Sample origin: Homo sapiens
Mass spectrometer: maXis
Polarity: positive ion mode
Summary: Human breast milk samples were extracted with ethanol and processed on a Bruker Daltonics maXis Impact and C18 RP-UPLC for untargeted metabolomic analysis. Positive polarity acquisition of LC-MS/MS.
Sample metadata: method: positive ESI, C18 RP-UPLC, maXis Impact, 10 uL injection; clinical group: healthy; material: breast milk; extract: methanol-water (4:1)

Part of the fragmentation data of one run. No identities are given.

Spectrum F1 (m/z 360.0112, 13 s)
mz <- c(158.9970, 161.0299, 170.9955, 177.0075, 179.0233, 182.0338, 189.0073, 191.0396, 200.0430, 201.0074, 219.0170, 261.0296, 263.0590, 279.0390)
intensity <- c(159, 146, 154, 252, 165, 627, 244, 999, 350, 287, 394, 582, 143, 766)

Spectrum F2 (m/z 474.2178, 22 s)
mz <- c(86.0973, 116.0328, 127.0389, 132.0778, 132.1023, 133.1043, 145.0486, 163.0614, 280.0909)
intensity <- c(474, 21, 67, 59, 999, 69, 54, 102, 21)

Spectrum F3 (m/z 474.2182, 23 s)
mz <- c(81.0347, 86.0981, 87.1027, 90.0569, 126.0530, 127.0359, 130.0490, 132.0754, 132.1020, 133.1062, 145.0495, 163.0601, 261.0356, 279.0355)
intensity <- c(29, 381, 55, 35, 29, 42, 55, 140, 999, 52, 70, 132, 31, 38)

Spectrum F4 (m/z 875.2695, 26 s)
mz <- c(353.0913, 362.0962, 363.1010, 364.0931, 533.1520, 533.6523, 534.1580)
intensity <- c(44, 999, 80, 22, 126, 47, 23)

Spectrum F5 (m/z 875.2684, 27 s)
mz <- c(353.0921, 362.0969, 363.0986, 533.1515, 533.6566)
intensity <- c(33, 999, 97, 119, 51)

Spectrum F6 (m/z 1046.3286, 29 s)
mz <- c(163.0592, 325.1131, 343.1246, 362.0979, 363.1016, 365.1065, 366.1055, 533.1536, 533.6544, 534.1531, 534.6561)
intensity <- c(61, 74, 33, 999, 100, 218, 26, 458, 141, 77, 20)

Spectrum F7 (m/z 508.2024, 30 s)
mz <- c(103.0602, 120.0812, 121.0835, 127.0376, 145.0491, 147.0729, 149.0608, 163.0594, 166.0864, 167.0875, 170.0924, 191.0382, 264.0705, 365.1076)
intensity <- c(26, 999, 111, 36, 40, 29, 101, 32, 668, 47, 28, 28, 41, 256)

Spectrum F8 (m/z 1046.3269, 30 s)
mz <- c(163.0598, 325.1117, 343.1251, 362.0974, 363.0952, 365.1046, 366.1096, 533.1551, 533.6559, 534.1559, 534.6527, 535.1522)
intensity <- c(72, 55, 43, 999, 48, 250, 22, 434, 158, 30, 24, 32)

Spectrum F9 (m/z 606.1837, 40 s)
mz <- c(182.0211, 263.0577, 264.0651, 269.0120, 272.0658, 281.0728, 353.0938, 362.0966, 363.0996, 365.1140, 366.0957, 435.1251, 480.0538, 483.0959)
intensity <- c(93, 159, 331, 119, 179, 144, 230, 999, 113, 146, 93, 333, 89, 93)

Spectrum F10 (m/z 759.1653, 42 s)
mz <- c(261.0303, 279.0450, 321.0487, 322.0619, 370.0369, 393.0716, 417.0464, 419.0545, 435.0620, 436.0660, 483.1000, 484.1056, 603.1434, 604.1417)
intensity <- c(118, 209, 645, 200, 107, 129, 290, 101, 573, 118, 999, 253, 480, 79)

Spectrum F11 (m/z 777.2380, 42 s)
mz <- c(272.0724, 277.0002, 295.0079, 321.0473, 353.0894, 362.0971, 363.0930, 365.1071, 397.0413, 398.0352, 433.0273, 434.0466, 435.0188, 435.1252)
intensity <- c(92, 227, 102, 122, 157, 869, 151, 161, 452, 95, 289, 100, 219, 999)

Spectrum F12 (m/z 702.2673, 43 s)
mz <- c(145.0493, 163.0602, 191.0392, 263.0616, 272.0651, 281.0721, 321.0493, 325.1113, 343.1195, 344.0842, 353.0925, 362.0972, 363.0977, 365.1034)
intensity <- c(83, 304, 47, 64, 119, 91, 34, 100, 57, 44, 187, 999, 124, 265)

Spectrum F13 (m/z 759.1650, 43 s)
mz <- c(213.0060, 261.0251, 279.0408, 297.0527, 321.0481, 393.0618, 417.0453, 419.0588, 435.0605, 437.0623, 483.1040, 484.1013, 603.1481, 604.1534)
intensity <- c(108, 103, 413, 118, 574, 152, 401, 100, 610, 158, 999, 93, 541, 140)

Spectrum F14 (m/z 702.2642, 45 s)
mz <- c(145.0523, 163.0606, 242.0512, 263.0618, 272.0658, 275.0409, 281.0685, 293.0658, 325.1147, 344.0819, 353.0870, 360.1489, 362.0965, 365.1053)
intensity <- c(174, 323, 36, 34, 163, 32, 34, 39, 137, 42, 178, 31, 999, 285)

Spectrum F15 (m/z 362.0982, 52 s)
mz <- c(97.0306, 107.0024, 128.0261, 159.0013, 161.0299, 169.9995, 177.0083, 191.0354, 200.0465, 200.9865, 219.0238, 279.0426, 305.0880, 321.0507)
intensity <- c(533, 447, 458, 733, 501, 596, 999, 748, 913, 544, 721, 881, 478, 764)

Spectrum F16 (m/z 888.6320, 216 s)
mz <- c(120.0798, 129.1011, 183.1489, 189.1266, 191.1190, 201.0853, 211.1448, 219.1132, 252.1285, 286.1772, 287.1811, 330.1333, 798.4070, 808.4099)
intensity <- c(153, 120, 241, 73, 109, 52, 244, 90, 41, 999, 66, 51, 67, 43)

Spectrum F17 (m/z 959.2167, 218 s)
mz <- c(171.1149, 183.1487, 184.1491, 189.1235, 211.1455, 286.1765, 287.1796, 385.2469, 787.8706, 830.3746, 858.3989, 858.9008, 859.4001, 887.6597)
intensity <- c(36, 230, 38, 77, 217, 999, 140, 48, 32, 30, 34, 49, 25, 28)

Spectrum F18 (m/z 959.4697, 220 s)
mz <- c(143.1155, 183.1486, 184.1558, 187.1131, 189.1235, 211.1429, 286.1763, 287.1808, 288.1826, 385.2436, 495.7524, 514.7931, 858.8892, 887.9287)
intensity <- c(67, 311, 77, 50, 134, 273, 999, 152, 54, 157, 61, 48, 52, 56)

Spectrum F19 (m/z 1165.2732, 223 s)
mz <- c(126.0597, 138.0551, 168.0661, 186.0782, 204.0869, 205.0950, 366.1395, 367.1481, 569.2132, 863.4933, 921.8115, 1107.0450, 1144.6561, 1155.1072)
intensity <- c(174, 265, 458, 125, 269, 71, 999, 54, 104, 49, 49, 56, 62, 67)

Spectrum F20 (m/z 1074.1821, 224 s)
mz <- c(183.1497, 189.1225, 211.1433, 286.1768, 287.1790, 385.2448, 845.3818, 846.3932, 896.7278, 904.3706, 939.7631, 940.0994, 978.7950, 979.4792)
intensity <- c(171, 53, 155, 999, 144, 115, 34, 34, 42, 42, 36, 39, 53, 50)

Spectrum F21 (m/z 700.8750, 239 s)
mz <- c(86.0998, 110.0745, 136.0778, 181.0968, 183.1506, 197.1256, 199.1825, 205.1188, 211.1429, 227.1770, 228.1334, 261.1283, 379.2058, 520.2095)
intensity <- c(147, 484, 163, 150, 286, 193, 999, 133, 240, 683, 367, 141, 133, 157)

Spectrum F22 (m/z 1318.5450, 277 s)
mz <- c(300.1686, 354.1804, 369.1961, 387.2004, 453.2447, 468.2580, 552.3138, 572.3302, 572.8284, 785.4449, 862.4746, 955.5614, 1143.6484, 1144.6504)
intensity <- c(643, 565, 465, 409, 675, 466, 589, 637, 582, 382, 684, 397, 999, 655)

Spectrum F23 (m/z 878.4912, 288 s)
mz <- c(155.1186, 183.1497, 197.1308, 198.1247, 203.1207, 211.1428, 217.1351, 226.1198, 231.1151, 242.1897, 326.2064, 507.2192, 508.2292, 836.5223)
intensity <- c(452, 309, 583, 322, 999, 420, 566, 330, 313, 243, 338, 611, 237, 273)

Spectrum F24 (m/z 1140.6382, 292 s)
mz <- c(183.1482, 211.1430, 226.1179, 227.1219, 354.1757, 355.2331, 436.2534, 453.2525, 511.2883, 552.3161, 624.3720, 862.4844, 1051.6003, 1052.5885)
intensity <- c(587, 372, 999, 424, 534, 454, 355, 313, 410, 259, 572, 253, 539, 294)

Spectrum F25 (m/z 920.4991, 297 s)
mz <- c(115.0861, 183.1478, 184.1554, 200.1400, 211.1429, 217.1322, 226.1185, 245.1264, 268.1652, 282.1773, 323.1697, 325.1884, 436.2562, 624.3679)
intensity <- c(315, 552, 198, 205, 394, 305, 999, 230, 213, 215, 315, 235, 193, 243)

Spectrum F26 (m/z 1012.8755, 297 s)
mz <- c(183.1480, 198.1217, 204.0856, 209.0933, 211.1438, 226.1195, 261.1227, 268.1650, 323.1675, 340.1594, 354.1760, 436.2541, 453.2415, 624.3685)
intensity <- c(527, 214, 227, 199, 417, 999, 191, 198, 194, 233, 323, 208, 233, 196)

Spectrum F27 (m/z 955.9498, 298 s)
mz <- c(136.0750, 183.1490, 198.1236, 211.1439, 226.1180, 245.1293, 318.1464, 410.2404, 436.2572, 500.2823, 511.2857, 624.3726, 629.3252, 716.3557)
intensity <- c(193, 402, 315, 417, 999, 165, 180, 229, 228, 167, 162, 191, 166, 246)

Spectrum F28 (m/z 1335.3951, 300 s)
mz <- c(136.0780, 169.0990, 183.1501, 198.1225, 211.1440, 226.1184, 268.1658, 323.1680, 340.1678, 367.2350, 410.2389, 436.2562, 566.3290, 1059.6216)
intensity <- c(260, 396, 686, 319, 507, 999, 400, 321, 297, 452, 346, 507, 282, 268)

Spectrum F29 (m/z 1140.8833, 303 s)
mz <- c(115.0851, 183.1497, 198.1236, 211.1437, 226.1187, 268.1668, 323.1700, 339.2026, 354.1767, 366.1370, 436.2542, 453.2481, 470.2426, 624.3727)
intensity <- c(328, 515, 234, 573, 999, 166, 162, 148, 147, 164, 182, 192, 161, 308)

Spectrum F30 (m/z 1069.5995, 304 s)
mz <- c(183.1486, 198.1242, 211.1449, 226.1183, 323.1715, 354.1779, 436.2567, 507.2232, 598.3010, 624.3674, 640.3799, 697.3705, 753.4455, 862.4781)
intensity <- c(667, 231, 472, 999, 329, 242, 367, 189, 176, 324, 321, 215, 182, 186)
